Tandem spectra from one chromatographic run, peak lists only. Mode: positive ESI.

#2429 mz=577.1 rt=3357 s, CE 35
221.2 201
281.1 244
322.1 132
355.1 484
371.1 87
415.0 208
441.1 115
462.4 158
463.1 204
478.6 100
483.0 454
487.2 79
489.1 154
502.7 82
517.5 272
518.3 191
531.1 132
532.6 105
533.3 80
539.2 82
540.5 125
541.2 303
556.4 69
557.2 177
558.3 363
559.1 999
567.5 161
577.0 96

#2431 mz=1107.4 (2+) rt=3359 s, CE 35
1071.9 55
1077.2 314
1078.0 155
1079.1 46
1081.2 28
1084.9 50
1087.8 42
1088.5 82
1139.0 30
1159.4 36
1160.5 102
1177.6 30
1185.8 50
1194.9 179
1196.7 999
1198.0 104
1198.9 36
1202.1 50
1205.1 36
1209.3 135
1212.0 31
1217.1 44
1231.5 39
1262.8 41
1279.1 49
1289.2 61
1328.3 41
1449.5 40

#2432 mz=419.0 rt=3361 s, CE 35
305.0 44
324.7 217
325.3 77
328.1 58
329.1 170
330.1 252
331.1 136
344.8 32
346.9 41
348.9 37
355.9 45
359.2 149
359.9 114
372.3 38
373.3 38
374.5 47
375.1 56
377.1 73
378.1 62
379.9 45
382.8 66
398.1 65
399.4 172
400.4 373
401.1 999
402.3 72
403.1 102
418.9 121

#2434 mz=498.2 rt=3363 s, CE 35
234.1 155
287.1 141
306.1 66
307.2 44
351.2 114
370.1 42
383.6 142
384.3 122
394.9 44
404.0 148
405.0 43
424.1 79
436.0 42
438.3 164
439.0 298
441.2 327
442.3 999
451.2 57
452.0 141
453.8 57
455.2 42
456.7 131
460.0 42
478.1 148
479.4 432
480.2 589
481.2 97
497.9 80

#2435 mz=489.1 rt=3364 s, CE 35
352.7 24
375.2 44
395.2 66
401.2 999
417.8 32
418.6 32
429.0 60
430.1 103
442.0 32
443.0 31
445.1 37
447.2 25
451.4 54
452.5 84
453.5 22
469.2 43
470.3 155
471.1 263
471.9 56
488.7 33

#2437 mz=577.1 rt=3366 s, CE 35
220.9 160
269.1 55
281.1 214
321.9 63
355.1 289
401.1 62
415.0 102
441.2 59
463.0 234
482.9 214
483.7 55
488.4 66
495.4 59
517.0 199
517.9 280
519.7 60
531.3 104
533.0 162
536.0 56
541.0 180
547.2 87
549.3 77
550.9 55
557.1 175
558.5 254
559.2 999
560.2 98
577.3 59

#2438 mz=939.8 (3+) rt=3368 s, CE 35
636.5 571
671.0 423
765.4 436
766.1 527
803.7 591
893.5 979
894.6 814
895.7 451
903.2 404
914.8 635
920.9 506
922.5 999
926.6 479
997.3 565
1069.3 424
1074.6 601
1088.8 471
1126.2 443
1172.1 506
1178.3 385
1236.9 434
1238.0 416
1286.8 403
1352.7 582
1389.8 450
1452.0 755
1453.1 727
1535.1 429

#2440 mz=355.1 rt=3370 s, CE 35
267.0 999
284.4 24
285.0 160
336.4 22
337.1 48
339.2 64

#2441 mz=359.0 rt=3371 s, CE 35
265.1 41
268.0 41
269.1 142
270.1 230
271.1 116
285.1 23
287.1 21
287.8 21
288.9 20
295.2 21
315.0 33
317.2 45
317.9 55
323.2 34
327.1 79
331.2 26
340.4 124
341.1 999
342.1 62
343.0 24
358.8 80

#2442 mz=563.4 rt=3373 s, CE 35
331.4 83
341.4 110
387.3 73
389.4 179
401.2 146
429.6 200
445.5 117
447.5 195
448.9 166
449.7 79
469.0 200
470.2 102
475.2 352
487.6 252
500.5 115
503.1 85
504.0 547
505.5 403
506.7 75
517.3 92
519.4 122
521.6 174
527.0 289
543.1 206
544.6 382
545.2 999
546.2 227
563.1 98

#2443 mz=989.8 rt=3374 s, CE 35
740.7 301
752.8 222
785.9 269
824.0 302
824.8 372
837.3 345
852.2 300
854.1 316
891.4 217
892.7 288
915.9 246
916.7 341
929.7 491
933.0 999
933.9 281
948.4 345
956.8 994
961.1 438
962.4 522
965.9 317
966.8 399
967.6 876
970.0 918
971.0 907
971.8 637
974.8 756
976.9 391
977.6 432

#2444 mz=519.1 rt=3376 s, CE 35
281.1 474
383.0 135
404.2 99
405.1 120
415.0 65
423.4 63
424.4 130
425.1 346
457.9 60
459.6 507
460.3 213
473.0 143
474.2 85
475.7 136
477.1 77
477.8 334
481.1 127
482.6 100
483.3 140
494.7 71
497.6 74
498.4 103
499.1 151
500.5 533
501.1 999
502.1 122
503.1 327
519.0 161

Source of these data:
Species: Homo sapiens
MS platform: Thermo LTQ XL
Sample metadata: method: gel loaded with 2ug_Protein; material: sweat; treatment: exercise on treadmill; fraction: gel slice L; chromatography: Reversed phase; Easy-Spray PepMap 50µm x 150µm, 100Å, 2µm
Data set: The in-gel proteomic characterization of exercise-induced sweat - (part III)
